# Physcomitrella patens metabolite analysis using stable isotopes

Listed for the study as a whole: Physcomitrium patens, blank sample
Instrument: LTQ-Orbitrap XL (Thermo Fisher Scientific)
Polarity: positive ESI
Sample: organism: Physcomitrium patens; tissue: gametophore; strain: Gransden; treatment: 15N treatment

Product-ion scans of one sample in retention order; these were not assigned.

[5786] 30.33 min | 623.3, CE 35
# DOMINANT (over 60%)
605.3
# MAJOR (25 to 60%)
595.2 / 604.4 / 606.2
# MINOR (5 to 25%)
441.2 / 458.4 / 459.2 / 460.2 / 467.2 / 577.3 / 594.4 / 596.2 / 603.4
# TRACE (up to 5%)
593.4

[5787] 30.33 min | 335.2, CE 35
# DOMINANT (over 60%)
279.1
# MAJOR (25 to 60%)
245.1
# TRACE (up to 5%)
317.1

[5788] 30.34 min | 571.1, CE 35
# DOMINANT (over 60%)
419.1
# MAJOR (25 to 60%)
393.1
# MINOR (5 to 25%)
420.2 / 435.1 / 571.1
# TRACE (up to 5%)
394.2 / 529.1

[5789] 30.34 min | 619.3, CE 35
# DOMINANT (over 60%)
601.2
# MAJOR (25 to 60%)
591.3
# MINOR (5 to 25%)
438.2 / 456.2 / 573.2
# TRACE (up to 5%)
398.3 / 428.3 / 464.2 / 482.3 / 590.7

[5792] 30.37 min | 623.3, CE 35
# DOMINANT (over 60%)
605.3
# MAJOR (25 to 60%)
459.2 / 595.2 / 604.5 / 606.2
# MINOR (5 to 25%)
401.3 / 441.3 / 460.2 / 467.2 / 485.2 / 577.4 / 594.3 / 596.3 / 603.2

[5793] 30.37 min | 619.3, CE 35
# DOMINANT (over 60%)
601.2
# MAJOR (25 to 60%)
591.2
# MINOR (5 to 25%)
456.2 / 573.3
# TRACE (up to 5%)
438.3 / 464.2 / 482.2

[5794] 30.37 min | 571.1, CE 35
# DOMINANT (over 60%)
419.1
# MINOR (5 to 25%)
393.1 / 394.3 / 420.1 / 435.2 / 571.2
# TRACE (up to 5%)
529.2

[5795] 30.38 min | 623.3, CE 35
# DOMINANT (over 60%)
606.3
# MAJOR (25 to 60%)
596.2
# MINOR (5 to 25%)
459.3 / 460.2 / 578.3 / 595.3 / 605.6
# TRACE (up to 5%)
442.3 / 468.1

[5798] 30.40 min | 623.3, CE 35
# DOMINANT (over 60%)
605.3
# MAJOR (25 to 60%)
595.3 / 604.2 / 606.3
# MINOR (5 to 25%)
441.3 / 458.3 / 459.2 / 460.3 / 467.2 / 485.2 / 577.3 / 594.3 / 596.2 / 603.2

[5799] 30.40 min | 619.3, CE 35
# DOMINANT (over 60%)
601.2
# MINOR (5 to 25%)
456.2 / 573.2 / 591.3
# TRACE (up to 5%)
398.3 / 428.2 / 438.2 / 464.2 / 482.1

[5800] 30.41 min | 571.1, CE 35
# DOMINANT (over 60%)
419.1
# MINOR (5 to 25%)
393.1 / 394.2 / 420.1 / 435.2 / 571.2
# TRACE (up to 5%)
529.1

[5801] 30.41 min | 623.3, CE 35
# DOMINANT (over 60%)
606.3
# MAJOR (25 to 60%)
596.2
# MINOR (5 to 25%)
459.3 / 460.2 / 578.3 / 595.5 / 605.6
# TRACE (up to 5%)
432.2 / 442.3 / 468.3 / 486.1

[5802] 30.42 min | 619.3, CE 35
# DOMINANT (over 60%)
602.2
# MINOR (5 to 25%)
456.2 / 457.2 / 574.4 / 592.3

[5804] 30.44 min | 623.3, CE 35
# DOMINANT (over 60%)
605.2
# MAJOR (25 to 60%)
595.2 / 604.3 / 606.2
# MINOR (5 to 25%)
441.3 / 458.3 / 459.2 / 467.2 / 577.3 / 594.4 / 596.3 / 603.2
# TRACE (up to 5%)
460.3 / 593.2

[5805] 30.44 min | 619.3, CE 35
# DOMINANT (over 60%)
601.2
# MINOR (5 to 25%)
456.2 / 591.2
# TRACE (up to 5%)
398.3 / 438.2 / 464.2 / 573.4

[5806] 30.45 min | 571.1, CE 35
# DOMINANT (over 60%)
419.0
# MAJOR (25 to 60%)
393.1
# MINOR (5 to 25%)
420.1 / 435.1 / 445.1 / 571.1
# TRACE (up to 5%)
394.1 / 529.2 / 553.2

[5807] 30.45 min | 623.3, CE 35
# DOMINANT (over 60%)
606.2
# MAJOR (25 to 60%)
596.2
# MINOR (5 to 25%)
459.2 / 460.2 / 578.3 / 605.6
# TRACE (up to 5%)
442.3 / 468.2 / 486.1 / 595.2

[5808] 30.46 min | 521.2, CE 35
# DOMINANT (over 60%)
255.2
# MINOR (5 to 25%)
273.3 / 503.2
# TRACE (up to 5%)
199.2 / 315.3 / 477.3 / 485.2

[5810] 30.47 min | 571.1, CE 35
# DOMINANT (over 60%)
419.1
# MINOR (5 to 25%)
393.1 / 420.1 / 445.1 / 446.2 / 553.2
# TRACE (up to 5%)
287.1 / 394.1 / 421.2 / 435.2

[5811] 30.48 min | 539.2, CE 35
# DOMINANT (over 60%)
197.1 / 207.2 / 455.2
# MAJOR (25 to 60%)
189.3 / 273.2 / 291.3
# MINOR (5 to 25%)
179.2 / 231.1 / 255.3 / 315.4 / 445.2 / 495.2 / 521.2
# TRACE (up to 5%)
290.5

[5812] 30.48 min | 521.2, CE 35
# DOMINANT (over 60%)
255.2
# MINOR (5 to 25%)
273.2 / 485.2 / 503.2
# TRACE (up to 5%)
173.2 / 315.2 / 477.2

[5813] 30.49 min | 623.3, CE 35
# DOMINANT (over 60%)
605.2
# MAJOR (25 to 60%)
459.1 / 595.2
# MINOR (5 to 25%)
441.1 / 467.3 / 485.0 / 577.3 / 594.6 / 604.4
# TRACE (up to 5%)
401.2 / 431.3 / 473.2

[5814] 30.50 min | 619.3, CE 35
# DOMINANT (over 60%)
601.3
# MAJOR (25 to 60%)
591.2
# MINOR (5 to 25%)
456.2 / 573.3
# TRACE (up to 5%)
398.2 / 438.1 / 464.1 / 482.2

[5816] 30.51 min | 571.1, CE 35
# DOMINANT (over 60%)
419.1 / 445.1
# MAJOR (25 to 60%)
420.2
# MINOR (5 to 25%)
287.1 / 393.1 / 446.2 / 553.1
# TRACE (up to 5%)
421.1 / 497.2 / 554.2 / 571.0

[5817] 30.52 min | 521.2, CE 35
# DOMINANT (over 60%)
255.2
# MINOR (5 to 25%)
273.2 / 503.2
# TRACE (up to 5%)
173.3 / 199.1 / 315.3 / 477.3 / 485.2

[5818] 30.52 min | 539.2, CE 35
# DOMINANT (over 60%)
197.1 / 207.1 / 455.2
# MAJOR (25 to 60%)
189.2 / 273.2 / 291.1 / 521.1
# MINOR (5 to 25%)
179.1 / 231.0 / 255.2 / 315.3 / 445.1 / 495.3 / 503.2

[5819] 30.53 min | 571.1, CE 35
# DOMINANT (over 60%)
420.2 / 446.1
# MAJOR (25 to 60%)
419.2 / 445.1
# MINOR (5 to 25%)
287.1 / 288.1 / 421.2 / 447.1 / 554.2 / 571.1
# TRACE (up to 5%)
394.2 / 418.5 / 498.2 / 555.2

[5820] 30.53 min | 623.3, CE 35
# DOMINANT (over 60%)
605.2
# MAJOR (25 to 60%)
595.2
# MINOR (5 to 25%)
441.2 / 459.2 / 577.2
# TRACE (up to 5%)
467.2 / 473.0 / 485.3

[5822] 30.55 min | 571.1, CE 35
# DOMINANT (over 60%)
419.2 / 445.1
# MINOR (5 to 25%)
287.1 / 420.2 / 446.1 / 553.2
# TRACE (up to 5%)
421.3 / 447.2 / 497.3 / 554.2 / 571.1

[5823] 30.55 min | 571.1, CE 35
# DOMINANT (over 60%)
420.1 / 446.1
# MAJOR (25 to 60%)
419.1 / 445.1
# MINOR (5 to 25%)
287.2 / 288.2 / 421.2 / 447.2 / 553.3 / 554.2 / 571.1
# TRACE (up to 5%)
498.1 / 526.2 / 555.1

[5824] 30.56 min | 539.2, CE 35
# DOMINANT (over 60%)
197.1 / 207.2 / 273.2 / 455.2
# MAJOR (25 to 60%)
189.2 / 291.1 / 521.3
# MINOR (5 to 25%)
179.1 / 231.2 / 255.2 / 315.5 / 495.3 / 503.3 / 520.6

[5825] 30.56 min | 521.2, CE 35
# DOMINANT (over 60%)
255.2
# MINOR (5 to 25%)
273.2 / 485.3 / 503.2
# TRACE (up to 5%)
173.2 / 199.2 / 213.2 / 315.2 / 477.2

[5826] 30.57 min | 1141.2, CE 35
# DOMINANT (over 60%)
1015.1 / 1096.4 / 1119.7 / 1122.3 / 1127.4
# MAJOR (25 to 60%)
571.1 / 920.5 / 972.9 / 989.2 / 1086.6 / 1104.4 / 1123.3 / 1123.9
# MINOR (5 to 25%)
1103.4

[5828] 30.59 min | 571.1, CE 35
# DOMINANT (over 60%)
419.1 / 445.1
# MINOR (5 to 25%)
287.1 / 420.1 / 446.1 / 553.2 / 554.1
# TRACE (up to 5%)
421.2 / 447.2 / 497.1 / 525.1 / 571.2

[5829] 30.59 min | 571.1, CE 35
# DOMINANT (over 60%)
420.1 / 446.1
# MAJOR (25 to 60%)
419.1 / 445.1
# MINOR (5 to 25%)
287.1 / 288.1 / 421.1 / 447.1 / 554.2 / 555.1 / 571.1
# TRACE (up to 5%)
498.2 / 553.3

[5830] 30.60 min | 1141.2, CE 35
# DOMINANT (over 60%)
989.2 / 1015.3 / 1128.5
# MAJOR (25 to 60%)
571.4 / 963.6 / 978.4 / 997.3 / 1009.9 / 1016.4 / 1078.5 / 1100.8 / 1123.9 / 1141.5
# MINOR (5 to 25%)
972.8

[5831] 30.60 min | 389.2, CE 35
# DOMINANT (over 60%)
371.2

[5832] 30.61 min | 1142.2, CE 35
# DOMINANT (over 60%)
1016.1 / 1052.1 / 1093.8
# MAJOR (25 to 60%)
1098.1 / 1123.6
# MINOR (5 to 25%)
571.2 / 811.4 / 941.0 / 974.2 / 979.4 / 981.0 / 998.3 / 1006.2 / 1129.8

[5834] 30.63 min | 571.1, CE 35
# DOMINANT (over 60%)
419.2 / 445.2
# MINOR (5 to 25%)
287.1 / 420.2 / 446.1 / 447.1 / 553.1 / 554.2
# TRACE (up to 5%)
421.1 / 497.2 / 571.1

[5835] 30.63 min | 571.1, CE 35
# DOMINANT (over 60%)
420.2 / 446.1
# MAJOR (25 to 60%)
419.1 / 445.1 / 554.1
# MINOR (5 to 25%)
287.1 / 288.2 / 421.1 / 447.2 / 498.2 / 555.2 / 571.2
# TRACE (up to 5%)
553.2

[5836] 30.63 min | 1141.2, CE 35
# DOMINANT (over 60%)
1122.0
# MAJOR (25 to 60%)
894.5 / 963.1 / 988.9 / 1094.3 / 1123.5
# MINOR (5 to 25%)
407.2 / 419.3 / 671.4 / 679.0 / 960.2 / 1015.4 / 1069.1 / 1104.2

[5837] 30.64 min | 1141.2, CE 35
# DOMINANT (over 60%)
990.2 / 1123.3
# MAJOR (25 to 60%)
713.1 / 1097.5 / 1117.4 / 1124.2
# MINOR (5 to 25%)
403.4 / 705.0 / 961.4 / 981.2 / 988.9 / 998.2 / 1012.4 / 1114.5

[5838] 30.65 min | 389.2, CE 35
# DOMINANT (over 60%)
371.2
# TRACE (up to 5%)
296.9 / 353.1

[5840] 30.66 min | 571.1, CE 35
# DOMINANT (over 60%)
419.1 / 445.1
# MINOR (5 to 25%)
287.1 / 420.2 / 421.3 / 446.1 / 447.2 / 553.1 / 554.1
# TRACE (up to 5%)
395.3 / 497.2 / 571.2

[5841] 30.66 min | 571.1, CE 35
# DOMINANT (over 60%)
419.2 / 420.1 / 445.2 / 446.1 / 571.1
# MAJOR (25 to 60%)
421.2 / 447.1 / 554.2
# MINOR (5 to 25%)
287.2 / 288.1 / 395.3 / 553.1 / 555.2
# TRACE (up to 5%)
437.2

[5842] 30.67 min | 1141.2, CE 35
# DOMINANT (over 60%)
989.2 / 1123.4
# MAJOR (25 to 60%)
611.6 / 988.4 / 1079.2 / 1094.7 / 1122.5
# MINOR (5 to 25%)
691.3 / 962.8 / 978.4 / 997.1 / 1065.5 / 1121.3 / 1126.8

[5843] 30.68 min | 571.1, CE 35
# DOMINANT (over 60%)
421.2 / 447.1
# MAJOR (25 to 60%)
395.1 / 420.4
# MINOR (5 to 25%)
287.1 / 419.2 / 422.2 / 437.1 / 445.1 / 446.2 / 448.1 / 555.2
# TRACE (up to 5%)
537.2 / 554.1

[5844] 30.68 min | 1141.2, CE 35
# DOMINANT (over 60%)
990.4 / 1016.1 / 1123.0 / 1134.2
# MAJOR (25 to 60%)
572.2 / 713.4 / 717.6 / 963.0 / 998.4 / 1087.3 / 1088.6 / 1105.3 / 1124.2
# MINOR (5 to 25%)
571.4

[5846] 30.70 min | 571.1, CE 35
# DOMINANT (over 60%)
419.2 / 445.2
# MAJOR (25 to 60%)
421.2
# MINOR (5 to 25%)
287.1 / 395.1 / 420.2 / 437.2 / 446.3 / 447.2 / 553.1 / 554.1
# TRACE (up to 5%)
497.2 / 525.2 / 571.1

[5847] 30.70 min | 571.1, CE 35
# DOMINANT (over 60%)
421.2 / 447.1
# MAJOR (25 to 60%)
395.2
# MINOR (5 to 25%)
420.3 / 422.3 / 437.1 / 446.1 / 448.1 / 555.2
# TRACE (up to 5%)
287.1 / 396.2 / 405.2 / 419.2 / 537.2

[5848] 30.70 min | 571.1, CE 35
# DOMINANT (over 60%)
421.2 / 447.2
# MAJOR (25 to 60%)
395.2 / 419.1 / 420.1 / 445.1 / 446.1 / 571.1
# MINOR (5 to 25%)
287.1 / 437.2 / 553.2 / 554.2 / 555.1
# TRACE (up to 5%)
405.1

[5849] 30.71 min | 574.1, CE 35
# DOMINANT (over 60%)
422.2 / 448.1
# MAJOR (25 to 60%)
396.2 / 421.2 / 447.1
# MINOR (5 to 25%)
395.1 / 420.5 / 423.2 / 437.1 / 438.1 / 449.1 / 556.2
# TRACE (up to 5%)
406.1 / 538.1

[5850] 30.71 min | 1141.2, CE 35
# DOMINANT (over 60%)
732.6 / 1114.8
# MAJOR (25 to 60%)
792.3 / 813.7 / 978.5 / 989.4 / 1015.2 / 1020.6 / 1059.3 / 1077.1 / 1122.4
# MINOR (5 to 25%)
571.1 / 962.8 / 1022.5

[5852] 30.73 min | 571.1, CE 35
# DOMINANT (over 60%)
419.1 / 421.2 / 445.1
# MAJOR (25 to 60%)
447.2
# MINOR (5 to 25%)
287.1 / 395.1 / 420.2 / 437.2 / 446.2 / 553.2 / 554.2
# TRACE (up to 5%)
497.2 / 555.1 / 571.2

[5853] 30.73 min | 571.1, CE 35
# DOMINANT (over 60%)
421.2 / 447.0
# MAJOR (25 to 60%)
395.1
# MINOR (5 to 25%)
420.2 / 422.2 / 437.1 / 448.1
# TRACE (up to 5%)
396.2 / 405.2 / 537.1 / 555.2

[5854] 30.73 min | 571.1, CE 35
# DOMINANT (over 60%)
421.2
# MAJOR (25 to 60%)
395.2 / 419.1 / 420.2 / 446.2 / 447.2
# MINOR (5 to 25%)
287.2 / 437.2 / 445.1 / 554.1 / 571.2
# TRACE (up to 5%)
537.1 / 553.2 / 555.2

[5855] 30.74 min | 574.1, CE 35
# DOMINANT (over 60%)
422.2 / 448.2
# MAJOR (25 to 60%)
396.2 / 421.1 / 447.1
# MINOR (5 to 25%)
395.2 / 423.2 / 437.2 / 438.2 / 449.2 / 556.2
# TRACE (up to 5%)
397.2 / 406.3 / 538.3

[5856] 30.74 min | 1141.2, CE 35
# DOMINANT (over 60%)
1015.2
# MAJOR (25 to 60%)
571.0 / 989.1 / 1120.4
# MINOR (5 to 25%)
386.8 / 672.5 / 796.1 / 839.2 / 893.9 / 914.3 / 961.6 / 983.6 / 1103.7 / 1123.6

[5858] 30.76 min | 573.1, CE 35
# DOMINANT (over 60%)
421.2 / 447.2 / 571.1
# MAJOR (25 to 60%)
395.2 / 419.2 / 445.1
# MINOR (5 to 25%)
287.2 / 396.2 / 420.4 / 422.2 / 437.2 / 446.2 / 448.1 / 553.1

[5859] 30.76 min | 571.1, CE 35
# DOMINANT (over 60%)
419.1 / 445.1
# MINOR (5 to 25%)
287.1 / 420.2 / 446.2 / 553.1 / 554.1 / 571.2
# TRACE (up to 5%)
286.2 / 497.2

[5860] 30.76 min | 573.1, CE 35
# DOMINANT (over 60%)
421.1 / 422.2
# MAJOR (25 to 60%)
395.1 / 396.2 / 447.2 / 448.1
# MINOR (5 to 25%)
437.2 / 438.2
# TRACE (up to 5%)
287.2 / 406.2 / 423.3 / 449.1 / 538.1 / 556.1

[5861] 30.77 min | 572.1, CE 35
# DOMINANT (over 60%)
421.2
# MAJOR (25 to 60%)
395.2 / 420.3 / 446.3 / 447.2
# MINOR (5 to 25%)
287.1 / 419.1 / 437.1 / 445.1 / 554.2 / 555.1
# TRACE (up to 5%)
405.2 / 553.3 / 572.3

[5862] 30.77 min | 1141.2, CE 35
# DOMINANT (over 60%)
989.2 / 1014.9 / 1074.4 / 1097.8 / 1117.6 / 1122.5
# MAJOR (25 to 60%)
979.2 / 1056.6 / 1057.3 / 1068.5 / 1096.1 / 1118.7 / 1125.3
# MINOR (5 to 25%)
963.3

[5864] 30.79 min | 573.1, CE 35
# DOMINANT (over 60%)
421.2 / 571.1
# MAJOR (25 to 60%)
395.1 / 419.1 / 445.1 / 447.2
# MINOR (5 to 25%)
287.1 / 396.1 / 420.1 / 422.2 / 437.1 / 446.1 / 448.1 / 553.2

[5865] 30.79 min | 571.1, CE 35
# DOMINANT (over 60%)
419.1 / 445.1
# MINOR (5 to 25%)
287.1 / 420.2 / 446.2 / 553.1 / 554.1 / 571.1
# TRACE (up to 5%)
410.3 / 497.2

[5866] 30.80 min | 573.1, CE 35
# DOMINANT (over 60%)
422.1
# MAJOR (25 to 60%)
396.2 / 421.1 / 447.3 / 448.1
# MINOR (5 to 25%)
395.2 / 423.2 / 438.2 / 449.2 / 556.2
# TRACE (up to 5%)
406.1 / 437.2 / 538.1

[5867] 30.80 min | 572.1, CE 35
# DOMINANT (over 60%)
421.2
# MAJOR (25 to 60%)
395.2 / 419.1 / 420.1 / 445.2 / 446.2 / 447.1
# MINOR (5 to 25%)
287.1 / 410.3 / 437.2 / 553.2 / 554.2 / 572.1
# TRACE (up to 5%)
537.1

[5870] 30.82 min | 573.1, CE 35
# DOMINANT (over 60%)
421.1 / 571.2
# MAJOR (25 to 60%)
395.1 / 419.2 / 422.2 / 445.2 / 447.1
# MINOR (5 to 25%)
287.1 / 396.2 / 420.2 / 437.1 / 446.2 / 448.2 / 553.1

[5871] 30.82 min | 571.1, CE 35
# DOMINANT (over 60%)
419.1 / 445.1
# MINOR (5 to 25%)
287.1 / 410.3 / 420.1 / 446.2 / 553.1 / 554.2 / 571.1
# TRACE (up to 5%)
497.3

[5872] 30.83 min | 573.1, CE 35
# DOMINANT (over 60%)
421.2 / 422.1 / 448.1
# MAJOR (25 to 60%)
396.1 / 447.0
# MINOR (5 to 25%)
395.2 / 423.1 / 437.2 / 438.1 / 449.2 / 556.1
# TRACE (up to 5%)
406.2 / 412.2 / 538.1

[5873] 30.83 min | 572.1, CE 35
# DOMINANT (over 60%)
421.2 / 447.2
# MAJOR (25 to 60%)
395.1 / 419.2 / 420.1 / 445.1 / 446.1
# MINOR (5 to 25%)
287.2 / 410.2 / 437.2 / 553.1 / 554.2 / 555.2 / 572.1

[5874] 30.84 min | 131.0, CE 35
# DOMINANT (over 60%)
85.0
# TRACE (up to 5%)
103.0 / 109.9 / 113.0

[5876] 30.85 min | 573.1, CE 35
# DOMINANT (over 60%)
421.2 / 571.1
# MAJOR (25 to 60%)
395.2 / 419.1 / 445.1 / 447.1
# MINOR (5 to 25%)
396.2 / 410.2 / 420.1 / 422.2 / 437.3 / 446.1 / 448.1 / 553.2

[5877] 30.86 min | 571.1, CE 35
# DOMINANT (over 60%)
419.1 / 445.1
# MINOR (5 to 25%)
287.2 / 410.3 / 420.1 / 446.2 / 553.1 / 554.1 / 571.2
# TRACE (up to 5%)
497.2

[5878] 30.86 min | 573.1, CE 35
# DOMINANT (over 60%)
421.1 / 422.2
# MAJOR (25 to 60%)
396.2 / 447.1 / 448.1
# MINOR (5 to 25%)
395.1 / 556.1
# TRACE (up to 5%)
412.3 / 423.3 / 438.1 / 573.1

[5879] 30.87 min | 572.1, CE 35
# DOMINANT (over 60%)
421.2 / 447.2
# MAJOR (25 to 60%)
395.2 / 419.1 / 420.2 / 445.1 / 446.1
# MINOR (5 to 25%)
287.1 / 409.4 / 410.3 / 553.2 / 554.2 / 555.2 / 572.2

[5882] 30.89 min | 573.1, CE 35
# DOMINANT (over 60%)
421.2
# MAJOR (25 to 60%)
395.2 / 419.2 / 445.1 / 447.1 / 571.1
# MINOR (5 to 25%)
420.1 / 422.2 / 446.1 / 448.1 / 553.2
# TRACE (up to 5%)
287.2 / 396.2 / 555.2

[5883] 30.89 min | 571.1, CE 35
# DOMINANT (over 60%)
419.1 / 445.1
# MINOR (5 to 25%)
287.1 / 420.2 / 446.2 / 553.2 / 554.2 / 571.1
# TRACE (up to 5%)
286.3 / 393.2 / 410.3 / 497.2

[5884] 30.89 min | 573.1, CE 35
# DOMINANT (over 60%)
422.2
# MAJOR (25 to 60%)
396.2 / 421.2 / 447.1 / 448.2
# MINOR (5 to 25%)
395.1
# TRACE (up to 5%)
423.3 / 430.1 / 556.2

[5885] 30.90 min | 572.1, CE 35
# DOMINANT (over 60%)
419.2 / 421.1 / 445.1
# MAJOR (25 to 60%)
420.1 / 446.1 / 447.1
# MINOR (5 to 25%)
287.1 / 395.2 / 410.3 / 553.2 / 554.2 / 555.2 / 572.2
# TRACE (up to 5%)
409.2

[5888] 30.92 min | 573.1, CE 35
# DOMINANT (over 60%)
421.2
# MAJOR (25 to 60%)
395.2 / 419.1 / 447.1 / 571.1
# MINOR (5 to 25%)
396.2 / 420.1 / 422.2 / 445.1 / 446.1 / 448.1
# TRACE (up to 5%)
287.2 / 553.1 / 555.2

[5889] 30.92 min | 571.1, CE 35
# DOMINANT (over 60%)
419.1 / 445.1
# MINOR (5 to 25%)
287.1 / 420.2 / 446.2 / 553.1 / 554.1 / 571.1
# TRACE (up to 5%)
393.1 / 410.3 / 497.3

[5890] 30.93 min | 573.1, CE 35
# DOMINANT (over 60%)
422.2 / 448.1
# MAJOR (25 to 60%)
421.2
# MINOR (5 to 25%)
395.1 / 396.2 / 447.2 / 556.2
# TRACE (up to 5%)
430.2

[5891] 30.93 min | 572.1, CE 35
# DOMINANT (over 60%)
419.1 / 421.2 / 445.1
# MAJOR (25 to 60%)
420.1 / 446.1 / 447.2
# MINOR (5 to 25%)
287.2 / 395.1 / 410.3 / 553.2 / 554.2 / 572.2
# TRACE (up to 5%)
393.3 / 555.2

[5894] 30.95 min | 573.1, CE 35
# DOMINANT (over 60%)
421.2
# MAJOR (25 to 60%)
395.1 / 419.1 / 447.2 / 571.1
# MINOR (5 to 25%)
396.2 / 420.2 / 422.2 / 445.1 / 446.1 / 448.1 / 553.1
# TRACE (up to 5%)
287.1 / 555.2

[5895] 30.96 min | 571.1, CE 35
# DOMINANT (over 60%)
419.1 / 445.1
# MINOR (5 to 25%)
287.2 / 420.2 / 446.2 / 553.1 / 554.2 / 571.2
# TRACE (up to 5%)
393.1 / 497.1

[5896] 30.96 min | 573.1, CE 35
# DOMINANT (over 60%)
422.2
# MAJOR (25 to 60%)
421.2 / 447.4 / 448.1
# MINOR (5 to 25%)
395.2 / 396.2 / 556.2
# TRACE (up to 5%)
430.1

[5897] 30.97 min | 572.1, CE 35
# DOMINANT (over 60%)
419.1 / 420.2 / 421.2 / 445.1
# MAJOR (25 to 60%)
395.3 / 446.2 / 447.1
# MINOR (5 to 25%)
287.1 / 393.1 / 553.2 / 554.1 / 555.3 / 572.2
# TRACE (up to 5%)
286.2

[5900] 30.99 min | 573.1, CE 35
# DOMINANT (over 60%)
421.2 / 571.1
# MAJOR (25 to 60%)
395.2 / 419.1 / 445.1 / 447.2
# MINOR (5 to 25%)
271.3 / 396.1 / 420.2 / 422.2 / 446.3 / 448.1 / 553.1 / 555.1

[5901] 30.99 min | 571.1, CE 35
# DOMINANT (over 60%)
419.1 / 445.1
# MINOR (5 to 25%)
287.1 / 420.1 / 446.2 / 553.2 / 554.2 / 571.1
# TRACE (up to 5%)
393.2

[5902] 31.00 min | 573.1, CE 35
# DOMINANT (over 60%)
422.1
# MAJOR (25 to 60%)
396.1 / 421.1 / 448.1
# MINOR (5 to 25%)
395.1 / 447.2 / 556.2
# TRACE (up to 5%)
423.3
